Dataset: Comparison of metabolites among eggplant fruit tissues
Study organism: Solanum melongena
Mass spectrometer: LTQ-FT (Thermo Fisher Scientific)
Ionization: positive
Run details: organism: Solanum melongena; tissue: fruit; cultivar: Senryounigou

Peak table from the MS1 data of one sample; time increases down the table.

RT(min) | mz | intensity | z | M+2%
17.18 | 1012.252 | 4.9e3 | - | -
17.22 | 609.281 | 2.2e4 | - | -
17.22 | 655.206 | 3.5e3 | - | -
17.27 | 829.396 | 5.0e3 | - | -
17.27 | 828.995 | 3.6e3 | - | -
17.39 | 829.196 | 7.0e3 | - | -
17.47 | 963.376 | 5.1e3 | 1 | -
17.50 | 177.549 | 1.4e4 | 2 | -
17.50 | 235.180 | 9.6e3 | - | -
17.50 | 378.035 | 9.0e3 | - | -
17.50 | 726.243 | 4.9e3 | 1 | -
17.50 | 177.545 | 4.3e3 | - | -
17.54 | 177.549 | 1.8e4 | 2 | -
17.54 | 177.545 | 5.0e3 | - | -
17.57 | 355.102 | 4.0e5 | 1 | 2
17.57 | 355.106 | 7.8e4 | 1 | 9
17.57 | 355.094 | 5.9e4 | 1 | -
17.57 | 355.098 | 5.3e4 | 1 | 13
17.57 | 372.129 | 2.1e4 | 1 | -
17.57 | 177.550 | 1.5e4 | 2 | -
17.57 | 177.551 | 1.0e4 | 2 | -
17.57 | 177.546 | 6.0e3 | - | -
17.57 | 356.093 | 4.8e3 | - | -
17.57 | 177.553 | 4.3e3 | - | -
17.57 | 400.160 | 3.4e3 | - | -
17.61 | 726.224 | 4.3e4 | 1 | 12
17.61 | 709.197 | 9.3e3 | 1 | -
17.61 | 177.552 | 7.6e3 | - | -
17.61 | 380.032 | 7.2e3 | - | -
17.61 | 177.547 | 5.5e3 | - | -
17.88 | 504.270 | 1.9e4 | - | -
17.88 | 829.396 | 3.7e3 | - | -
18.00 | 603.218 | 2.9e4 | 1 | -
18.00 | 603.194 | 5.1e3 | 1 | -
18.09 | 707.181 | 3.1e4 | 1 | 16
18.09 | 724.209 | 1.5e4 | 1 | -
18.09 | 707.148 | 5.9e3 | - | -
18.09 | 707.115 | 4.4e3 | 1 | -
18.18 | 707.195 | 5.5e3 | 1 | 88
18.22 | 235.181 | 1.1e4 | 1 | -
